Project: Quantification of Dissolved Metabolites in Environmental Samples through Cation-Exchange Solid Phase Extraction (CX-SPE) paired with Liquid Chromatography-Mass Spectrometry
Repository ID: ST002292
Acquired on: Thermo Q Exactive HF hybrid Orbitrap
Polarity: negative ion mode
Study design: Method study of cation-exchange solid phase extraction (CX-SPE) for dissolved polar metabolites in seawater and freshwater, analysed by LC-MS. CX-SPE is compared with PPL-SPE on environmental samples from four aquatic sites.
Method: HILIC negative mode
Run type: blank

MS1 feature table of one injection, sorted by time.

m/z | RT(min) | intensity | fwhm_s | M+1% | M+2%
95.984 | 6.43 | 4.4e4 | 8 | - | -
379.138 | 6.45 | 5.3e4 | 43 | - | -
74.961 | 6.45 | 3.6e4 | 8 | - | -
61.998 | 6.46 | 7.8e4 | 19 | - | -
61.005 | 6.46 | 4.1e4 | 11 | - | -
93.972 | 6.46 | 3.7e4 | 15 | - | -
66.009 | 6.49 | 2.4e5 | 6 | - | -
198.078 | 6.49 | 1.6e5 | 6 | - | -
167.053 | 6.49 | 1.4e5 | 38 | - | -
373.968 | 6.49 | 6.3e4 | 9 | - | -
215.093 | 6.49 | 4.1e4 | 8 | - | -
411.091 | 6.51 | 1.8e5 | 13 | - | -
61.017 | 6.51 | 6.7e4 | 22 | - | -
241.085 | 6.51 | 3.7e4 | 8 | - | -
114.935 | 6.54 | 3.0e5 | 29 | - | -
84.027 | 6.54 | 6.2e4 | 52 | - | -
201.001 | 6.54 | 6.2e4 | 14 | - | -
136.039 | 6.54 | 5.8e4 | 8 | - | -
116.958 | 6.54 | 4.1e4 | 18 | - | -
283.985 | 6.54 | 3.8e4 | 7 | - | -
451.946 | 6.54 | 3.6e4 | 8 | - | -
61.115 | 6.56 | 1.4e5 | 23 | - | -
61.017 | 6.56 | 1.3e5 | 11 | - | -
389.047 | 6.56 | 7.8e4 | 9 | - | -
284.980 | 6.56 | 5.1e4 | 19 | - | -
118.029 | 6.56 | 4.0e4 | 11 | - | -
310.130 | 6.56 | 3.7e4 | 5 | - | -
156.066 | 6.57 | 7.7e4 | 71 | - | -
221.984 | 6.59 | 2.2e5 | 12 | - | -
261.977 | 6.59 | 5.6e4 | 10 | - | -
94.997 | 6.59 | 3.9e4 | 17 | - | -
227.126 | 6.60 | 6.1e4 | 14 | - | -
89.013 | 6.63 | 3.2e5 | 6 | - | -
211.074 | 6.63 | 3.2e5 | 7 | - | -
112.040 | 6.63 | 3.2e5 | 5 | - | -
169.052 | 6.63 | 3.2e5 | 4 | - | -
235.121 | 6.63 | 3.2e5 | 4 | - | -
110.071 | 6.63 | 3.2e5 | 6 | - | -
143.035 | 6.63 | 3.1e5 | 4 | - | -
188.057 | 6.63 | 3.1e5 | 6 | - | -
218.105 | 6.63 | 3.1e5 | 7 | - | -
165.077 | 6.63 | 3.1e5 | 7 | - | -
164.082 | 6.63 | 3.0e5 | 7 | - | -
93.008 | 6.63 | 3.0e5 | 4 | - | -
104.024 | 6.63 | 3.0e5 | 6 | - | -
229.084 | 6.63 | 3.0e5 | 6 | - | -
381.204 | 6.63 | 2.9e5 | 4 | - | -
117.020 | 6.63 | 2.9e5 | 8 | - | -
182.047 | 6.63 | 2.9e5 | 6 | - | -
224.094 | 6.63 | 2.9e5 | 4 | - | -
311.169 | 6.63 | 2.8e5 | 118 | 27 | -
155.036 | 6.63 | 2.8e5 | 5 | - | -
199.062 | 6.63 | 2.8e5 | 6 | - | -
226.109 | 6.63 | 2.8e5 | 8 | - | -
205.073 | 6.63 | 2.7e5 | 5 | - | -
251.105 | 6.63 | 2.7e5 | 6 | - | -
293.176 | 6.63 | 2.6e5 | 5 | - | -
226.073 | 6.63 | 2.6e5 | 6 | - | -
164.046 | 6.63 | 2.5e5 | 7 | - | -
84.019 | 6.63 | 2.5e5 | 8 | - | -
117.045 | 6.63 | 2.5e5 | 7 | 13 | -
242.176 | 6.63 | 2.5e5 | 5 | - | -
139.050 | 6.63 | 2.4e5 | 5 | - | -
193.073 | 6.63 | 2.4e5 | 9 | - | -
149.083 | 6.63 | 2.4e5 | 7 | - | -
252.100 | 6.63 | 2.4e5 | 7 | - | -
191.057 | 6.63 | 2.4e5 | 6 | - | -
228.070 | 6.63 | 2.3e5 | 3 | - | -
200.057 | 6.63 | 2.3e5 | 3 | - | -
94.040 | 6.63 | 2.3e5 | 8 | - | -
215.093 | 6.63 | 2.3e5 | 4 | - | -
137.046 | 6.63 | 2.2e5 | 8 | - | -
119.060 | 6.63 | 2.2e5 | 6 | - | -
244.120 | 6.63 | 2.2e5 | 6 | - | -
126.066 | 6.63 | 2.1e5 | 7 | - | -
142.040 | 6.63 | 2.1e5 | 6 | - | -
67.029 | 6.63 | 2.1e5 | 4 | - | -
137.035 | 6.63 | 2.1e5 | 8 | - | -
180.077 | 6.63 | 2.1e5 | 7 | - | -
95.060 | 6.63 | 2.1e5 | 5 | - | -
115.029 | 6.63 | 2.0e5 | 7 | - | -
176.057 | 6.63 | 2.0e5 | 4 | - | -
111.019 | 6.63 | 2.0e5 | 6 | - | -
222.078 | 6.63 | 1.9e5 | 6 | - | -
150.030 | 6.63 | 1.8e5 | 4 | - | -
176.094 | 6.63 | 1.8e5 | 7 | - | -
122.071 | 6.63 | 1.8e5 | 5 | - | -
152.046 | 6.63 | 1.8e5 | 7 | - | -
119.034 | 6.63 | 1.8e5 | 7 | - | -
187.073 | 6.63 | 1.7e5 | 7 | - | -
123.067 | 6.63 | 1.7e5 | 6 | - | -
189.089 | 6.63 | 1.7e5 | 5 | - | -
240.089 | 6.63 | 1.7e5 | 4 | - | -
227.093 | 6.63 | 1.7e5 | 15 | - | -
185.046 | 6.63 | 1.6e5 | 6 | - | -
154.061 | 6.63 | 1.6e5 | 6 | - | -
127.050 | 6.63 | 1.6e5 | 7 | - | -
94.004 | 6.63 | 1.5e5 | 8 | - | -
94.029 | 6.63 | 1.5e5 | 12 | - | -
140.046 | 6.63 | 1.5e5 | 9 | - | -
138.030 | 6.63 | 1.5e5 | 4 | - | -
265.148 | 6.63 | 1.5e5 | 4 | - | -
297.154 | 6.63 | 1.4e5 | 4 | - | -
153.066 | 6.63 | 1.4e5 | 6 | - | -
187.098 | 6.63 | 1.4e5 | 9 | - | -
113.035 | 6.63 | 1.4e5 | 23 | - | -
199.098 | 6.63 | 1.3e5 | 5 | - | -
98.035 | 6.63 | 1.2e5 | 8 | - | -
221.154 | 6.63 | 1.2e5 | 5 | - | -
188.004 | 6.63 | 1.2e5 | 18 | - | -
137.071 | 6.63 | 1.2e5 | 5 | - | -
93.045 | 6.63 | 1.1e5 | 7 | - | -
265.157 | 6.63 | 1.1e5 | 8 | - | -
123.019 | 6.63 | 1.1e5 | 7 | - | -
112.051 | 6.63 | 1.1e5 | 7 | - | -
328.156 | 6.63 | 1.0e5 | 4 | - | -
149.035 | 6.63 | 9.9e4 | 8 | - | -
88.003 | 6.63 | 9.4e4 | 8 | - | -
386.183 | 6.63 | 8.9e4 | 16 | - | -
178.054 | 6.63 | 8.8e4 | 13 | - | -
176.046 | 6.63 | 8.6e4 | 7 | - | -
101.035 | 6.63 | 8.3e4 | 9 | - | -
160.087 | 6.63 | 8.2e4 | 7 | - | -
281.249 | 6.63 | 7.3e4 | 21 | - | -
326.188 | 6.63 | 6.9e4 | 36 | - | -
87.008 | 6.65 | 1.6e5 | 99 | - | -
61.027 | 6.65 | 7.6e4 | 17 | - | -
243.088 | 6.65 | 6.1e4 | 11 | - | -
109.051 | 6.67 | 1.8e5 | 8 | - | -
166.014 | 6.67 | 4.3e4 | 31 | - | -
93.017 | 6.67 | 4.0e4 | 14 | - | -
503.208 | 6.67 | 3.6e4 | 10 | - | -
156.996 | 6.68 | 2.4e5 | 7 | - | -
125.035 | 6.68 | 1.6e5 | 7 | - | -
99.055 | 6.68 | 1.1e5 | 7 | - | -
165.040 | 6.68 | 6.2e4 | 32 | - | -
63.991 | 6.68 | 5.8e4 | 8 | - | -
164.057 | 6.68 | 4.6e4 | 5 | - | -
127.075 | 6.68 | 4.1e4 | 19 | - | -
131.009 | 6.70 | 4.4e4 | 13 | - | -
208.043 | 6.70 | 3.8e4 | 17 | - | -
258.044 | 6.70 | 3.6e4 | 10 | - | -
182.993 | 6.73 | 4.4e4 | 15 | - | -
261.113 | 6.73 | 3.6e4 | 8 | - | -
93.018 | 6.74 | 4.3e4 | 27 | - | -
145.983 | 6.74 | 3.8e4 | 12 | - | -
167.053 | 6.76 | 1.3e5 | 5 | - | -
215.128 | 6.76 | 5.0e4 | 7 | - | -
107.037 | 6.78 | 6.8e4 | 18 | - | -
121.059 | 6.78 | 4.9e4 | 13 | - | -
130.086 | 6.78 | 4.4e4 | 16 | - | -
167.836 | 6.78 | 4.2e4 | 51 | - | -
134.059 | 6.78 | 3.8e4 | 10 | - | -
135.035 | 6.79 | 3.9e4 | 7 | - | -
197.999 | 6.82 | 9.2e4 | 8 | - | -
212.131 | 6.82 | 8.3e4 | 21 | - | -
227.121 | 6.82 | 6.4e4 | 22 | - | -
94.996 | 6.82 | 4.9e4 | 87 | - | -
226.010 | 6.84 | 3.7e4 | 7 | - | -
134.046 | 6.84 | 3.7e4 | 12 | - | -
419.186 | 6.85 | 4.4e4 | 7 | - | -
503.208 | 6.85 | 4.2e4 | 7 | - | -
255.100 | 6.85 | 3.8e4 | 6 | - | -
167.053 | 6.87 | 1.2e5 | 8 | - | -
420.170 | 6.87 | 7.2e4 | 22 | - | -
79.956 | 6.88 | 2.4e5 | 178 | - | -
122.975 | 6.88 | 1.5e5 | 85 | - | -
212.018 | 6.90 | 8.1e4 | 7 | - | -
258.922 | 6.90 | 4.8e4 | 32 | - | -
248.080 | 6.90 | 3.6e4 | 6 | - | -
122.035 | 6.92 | 2.9e5 | 10 | - | -
95.024 | 6.92 | 2.1e5 | 22 | - | -
114.019 | 6.92 | 1.4e5 | 18 | - | -
84.027 | 6.92 | 5.1e4 | 21 | - | -
112.050 | 6.92 | 3.9e4 | 9 | - | -
61.036 | 6.93 | 5.8e4 | 24 | - | -
131.061 | 6.93 | 3.5e4 | 11 | - | -
61.115 | 6.96 | 1.4e5 | 16 | - | -
136.991 | 6.96 | 9.4e4 | 124 | - | -
92.032 | 6.96 | 5.6e4 | 7 | - | -
229.072 | 6.96 | 4.0e4 | 12 | - | -
167.053 | 6.98 | 1.6e5 | 6 | - | -
101.060 | 6.98 | 1.5e5 | 293 | - | -
61.027 | 6.98 | 7.5e4 | 57 | - | -
233.924 | 6.98 | 5.6e4 | 14 | - | -
103.039 | 6.99 | 1.0e5 | 12 | - | -
392.997 | 6.99 | 4.2e4 | 56 | - | -
302.001 | 6.99 | 4.2e4 | 19 | - | -
200.057 | 7.01 | 3.9e4 | 16 | - | -
242.104 | 7.01 | 3.9e4 | 27 | - | -
108.995 | 7.02 | 4.4e4 | 131 | - | -
212.017 | 7.04 | 8.4e4 | 52 | - | -
61.017 | 7.04 | 8.3e4 | 7 | - | -
94.962 | 7.04 | 5.2e4 | 47 | - | -
328.156 | 7.04 | 4.2e4 | 22 | - | -
214.018 | 7.06 | 1.9e5 | 14 | - | -
184.109 | 7.06 | 7.7e4 | 125 | - | -
227.116 | 7.06 | 6.5e4 | 14 | - | -
61.116 | 7.06 | 6.2e4 | 8 | - | -
125.899 | 7.06 | 4.9e4 | 17 | - | -
95.984 | 7.06 | 4.1e4 | 8 | - | -
366.036 | 7.06 | 4.1e4 | 55 | - | -
141.000 | 7.07 | 1.5e5 | 26 | - | -
212.134 | 7.07 | 7.2e4 | 7 | - | -
503.207 | 7.07 | 4.8e4 | 8 | - | -
215.093 | 7.07 | 4.2e4 | 33 | - | -
98.966 | 7.07 | 3.8e4 | 26 | - | -
355.098 | 7.10 | 1.3e5 | 155 | - | -
61.003 | 7.10 | 6.1e4 | 17 | - | -
312.172 | 7.10 | 4.1e4 | 18 | - | -
124.991 | 7.12 | 3.8e4 | 11 | - | -
114.935 | 7.13 | 2.6e5 | 42 | - | -
66.009 | 7.13 | 2.1e5 | 4 | - | -
108.019 | 7.13 | 1.5e5 | 9 | - | -
125.035 | 7.13 | 1.3e5 | 5 | - | -
84.019 | 7.13 | 9.1e4 | 13 | - | -
123.067 | 7.13 | 8.8e4 | 6 | - | -
104.024 | 7.13 | 6.9e4 | 5 | - | -
140.046 | 7.13 | 6.6e4 | 8 | - | -
144.066 | 7.13 | 5.4e4 | 26 | - | -
233.155 | 7.13 | 5.2e4 | 39 | - | -
126.030 | 7.13 | 4.0e4 | 12 | - | -
141.066 | 7.13 | 4.0e4 | 6 | - | -
378.146 | 7.15 | 7.9e4 | 35 | - | -
135.030 | 7.15 | 6.6e4 | 7 | - | -
170.101 | 7.15 | 6.2e4 | 36 | - | -
79.029 | 7.15 | 5.5e4 | 7 | - | -
211.073 | 7.15 | 4.0e4 | 11 | - | -
185.154 | 7.15 | 3.7e4 | 7 | - | -
61.996 | 7.16 | 2.8e5 | 20 | - | -
379.138 | 7.16 | 5.1e4 | 9 | - | -
157.086 | 7.16 | 3.9e4 | 37 | - | -
168.058 | 7.21 | 1.7e5 | 210 | - | -
179.057 | 7.21 | 1.4e5 | 8 | - | -
227.116 | 7.21 | 4.7e4 | 4 | - | -
436.165 | 7.21 | 4.2e4 | 12 | - | -
166.093 | 7.21 | 3.7e4 | 166 | - | -
257.240 | 7.21 | 3.6e4 | 36 | - | -
471.943 | 7.23 | 6.7e4 | 29 | - | -
61.011 | 7.23 | 5.1e4 | 10 | - | -
61.998 | 7.24 | 7.0e4 | 11 | - | -
139.975 | 7.26 | 3.9e4 | 58 | - | -
208.043 | 7.26 | 3.5e4 | 14 | - | -
61.027 | 7.27 | 5.8e4 | 7 | - | -
149.060 | 7.29 | 3.7e4 | 15 | - | -
119.946 | 7.29 | 3.6e4 | 6 | - | -
151.062 | 7.31 | 4.8e4 | 5 | - | -
92.032 | 7.31 | 3.8e4 | 18 | - | -
130.050 | 7.35 | 3.6e4 | 17 | - | -
152.986 | 7.37 | 1.1e5 | 9 | - | -
193.050 | 7.37 | 7.7e4 | 15 | - | -
61.115 | 7.38 | 1.5e5 | 9 | - | -
137.024 | 7.38 | 6.6e4 | 10 | - | -
227.111 | 7.38 | 5.6e4 | 16 | - | -
229.072 | 7.38 | 3.7e4 | 6 | - | -
123.970 | 7.40 | 1.3e5 | 15 | - | -
84.044 | 7.41 | 3.6e4 | 33 | - | -
61.017 | 7.43 | 1.5e5 | 9 | - | -
226.010 | 7.43 | 4.5e4 | 35 | - | -
137.986 | 7.45 | 1.7e5 | 10 | - | -
117.045 | 7.45 | 4.2e4 | 6 | - | -
212.131 | 7.46 | 7.5e4 | 52 | - | -
228.033 | 7.48 | 2.1e5 | 15 | - | -
167.053 | 7.48 | 1.6e5 | 35 | - | -
95.975 | 7.48 | 1.2e5 | 35 | - | -
215.010 | 7.48 | 5.5e4 | 185 | - | -
61.115 | 7.49 | 1.5e5 | 7 | - | -
82.960 | 7.51 | 3.7e4 | 12 | - | -
94.962 | 7.52 | 5.2e4 | 46 | - | -
208.043 | 7.52 | 3.7e4 | 9 | - | -
194.973 | 7.54 | 4.0e4 | 9 | - | -
69.008 | 7.55 | 7.3e4 | 6 | - | -
142.040 | 7.55 | 5.3e4 | 36 | - | -
348.870 | 7.55 | 4.7e4 | 48 | - | -
107.037 | 7.55 | 4.7e4 | 14 | - | -
120.019 | 7.55 | 4.4e4 | 7 | - | -
76.987 | 7.57 | 4.4e4 | 17 | - | -
95.984 | 7.57 | 4.3e4 | 14 | - | -
188.057 | 7.57 | 3.9e4 | 22 | - | -
164.046 | 7.60 | 4.6e4 | 15 | - | -
94.040 | 7.60 | 3.7e4 | 7 | - | -
139.998 | 7.61 | 4.1e4 | 11 | - | -
167.053 | 7.63 | 1.5e5 | 18 | - | -
94.004 | 7.63 | 4.8e4 | 11 | - | -
115.029 | 7.63 | 4.5e4 | 27 | - | -
61.115 | 7.64 | 1.2e5 | 12 | - | -
201.113 | 7.64 | 6.5e4 | 21 | - | -
178.996 | 7.64 | 4.7e4 | 17 | - | -
288.058 | 7.66 | 7.0e4 | 80 | - | -
166.014 | 7.66 | 4.9e4 | 56 | - | -
110.939 | 7.66 | 3.6e4 | 12 | - | -
100.052 | 7.68 | 6.6e4 | 4 | - | -
93.972 | 7.68 | 4.2e4 | 76 | - | -
140.046 | 7.69 | 4.1e4 | 25 | - | -
122.035 | 7.71 | 2.3e5 | 12 | - | -
202.073 | 7.71 | 1.1e5 | 12 | - | -
94.040 | 7.71 | 4.4e4 | 11 | - | -
243.100 | 7.71 | 4.2e4 | 18 | - | -
178.062 | 7.71 | 3.6e4 | 16 | - | -
164.035 | 7.72 | 9.5e4 | 103 | - | -
109.051 | 7.74 | 4.9e4 | 23 | - | -
84.044 | 7.74 | 3.8e4 | 14 | - | -
61.036 | 7.77 | 5.9e4 | 22 | - | -
123.067 | 7.78 | 7.2e4 | 12 | - | -
177.041 | 7.78 | 4.9e4 | 18 | - | -
137.046 | 7.78 | 4.8e4 | 8 | - | -
227.108 | 7.78 | 4.3e4 | 12 | - | -
193.073 | 7.78 | 3.9e4 | 11 | - | -
88.003 | 7.78 | 3.9e4 | 21 | - | -
95.060 | 7.78 | 3.8e4 | 25 | - | -
113.060 | 7.78 | 3.7e4 | 32 | - | -
116.034 | 7.80 | 4.0e4 | 27 | - | -
139.965 | 7.80 | 4.0e4 | 19 | - | -
328.156 | 7.80 | 3.6e4 | 9 | - | -
227.105 | 7.81 | 8.5e4 | 33 | - | -
229.084 | 7.81 | 4.2e4 | 10 | - | -
102.019 | 7.81 | 3.6e4 | 16 | - | -
107.037 | 7.83 | 5.1e4 | 16 | - | -
122.071 | 7.83 | 5.0e4 | 51 | - | -
92.032 | 7.83 | 4.5e4 | 25 | - | -
237.090 | 7.83 | 3.6e4 | 14 | - | -
61.027 | 7.86 | 7.5e4 | 19 | - | -
94.962 | 7.89 | 4.8e4 | 27 | - | -
82.960 | 7.89 | 3.6e4 | 18 | - | -
76.003 | 7.91 | 4.9e4 | 7 | - | -
71.013 | 7.92 | 7.7e4 | 98 | - | -
227.102 | 7.94 | 5.0e4 | 14 | - | -
84.027 | 7.94 | 5.0e4 | 44 | - | -
200.057 | 7.94 | 4.3e4 | 5 | - | -
211.073 | 7.94 | 3.7e4 | 28 | - | -
230.105 | 7.94 | 3.6e4 | 21 | - | -
167.836 | 7.94 | 3.5e4 | 15 | - | -
125.899 | 7.96 | 5.3e4 | 47 | - | -
76.987 | 7.97 | 6.6e4 | 15 | - | -
122.035 | 7.99 | 2.0e5 | 10 | - | -
141.001 | 7.99 | 1.3e5 | 69 | - | -
156.056 | 7.99 | 8.4e4 | 5 | - | -
138.030 | 7.99 | 6.6e4 | 10 | - | -
204.089 | 7.99 | 6.6e4 | 6 | - | -
237.090 | 7.99 | 5.3e4 | 7 | - | -
94.004 | 7.99 | 5.2e4 | 15 | - | -
146.054 | 7.99 | 4.5e4 | 30 | - | -
120.019 | 7.99 | 4.4e4 | 23 | - | -
193.073 | 7.99 | 4.1e4 | 7 | - | -
140.046 | 7.99 | 4.1e4 | 13 | - | -
79.029 | 7.99 | 4.1e4 | 10 | - | -
188.057 | 7.99 | 3.6e4 | 8 | - | -
99.044 | 8.00 | 3.7e4 | 8 | - | -
208.043 | 8.02 | 4.7e4 | 22 | - | -
137.046 | 8.02 | 3.7e4 | 8 | - | -
93.045 | 8.03 | 1.1e5 | 15 | - | -
164.065 | 8.03 | 3.6e4 | 6 | - | -
137.035 | 8.05 | 1.9e5 | 18 | - | -
234.042 | 8.07 | 4.1e4 | 23 | - | -
163.896 | 8.08 | 7.2e4 | 8 | - | -
61.027 | 8.08 | 6.1e4 | 13 | - | -
101.035 | 8.08 | 4.8e4 | 41 | - | -
158.126 | 8.08 | 3.8e4 | 7 | - | -
301.889 | 8.10 | 9.6e4 | 8 | - | -
303.887 | 8.10 | 7.7e4 | 11 | - | -
290.007 | 8.10 | 7.2e4 | 8 | - | -
178.815 | 8.10 | 5.0e4 | 12 | - | -
165.040 | 8.10 | 4.1e4 | 14 | - | -
255.882 | 8.10 | 3.8e4 | 7 | - | -
176.817 | 8.10 | 3.6e4 | 7 | - | -
124.001 | 8.11 | 5.0e4 | 72 | - | -
182.824 | 8.11 | 4.7e4 | 7 | - | -
253.884 | 8.11 | 4.1e4 | 8 | - | -
196.025 | 8.11 | 4.0e4 | 13 | - | -
122.035 | 8.13 | 1.7e5 | 9 | - | -
332.860 | 8.13 | 1.7e5 | 8 | - | -
61.115 | 8.13 | 1.5e5 | 12 | - | -
210.078 | 8.13 | 7.9e4 | 6 | - | -
165.894 | 8.13 | 7.9e4 | 7 | - | -
61.004 | 8.13 | 6.9e4 | 9 | - | -
292.005 | 8.13 | 6.6e4 | 11 | - | -
379.138 | 8.13 | 3.6e4 | 17 | - | -
330.862 | 8.14 | 1.4e5 | 9 | - | -
94.963 | 8.16 | 4.8e4 | 11 | - | -
151.051 | 8.17 | 4.9e4 | 64 | - | -
166.014 | 8.17 | 3.7e4 | 12 | - | -
61.997 | 8.22 | 2.9e5 | 6 | - | -
61.017 | 8.24 | 1.6e5 | 15 | - | -
61.027 | 8.24 | 7.3e4 | 25 | - | -
560.876 | 8.24 | 4.5e4 | 11 | - | -
207.050 | 8.25 | 5.0e4 | 100 | - | -
61.001 | 8.27 | 3.2e5 | 7 | - | -
159.030 | 8.27 | 3.6e4 | 14 | - | -
212.018 | 8.28 | 5.6e4 | 8 | - | -
173.035 | 8.28 | 3.8e4 | 12 | - | -
159.067 | 8.30 | 3.2e5 | 7 | - | -
66.009 | 8.30 | 3.1e5 | 4 | - | -
147.067 | 8.30 | 3.1e5 | 6 | - | -
175.062 | 8.30 | 2.3e5 | 4 | - | -
90.009 | 8.30 | 2.2e5 | 10 | - | -
93.008 | 8.30 | 1.9e5 | 9 | - | -
162.067 | 8.30 | 1.9e5 | 9 | - | -
149.046 | 8.30 | 1.8e5 | 4 | - | -
144.056 | 8.30 | 1.7e5 | 48 | - | -
121.040 | 8.30 | 1.7e5 | 4 | - | -
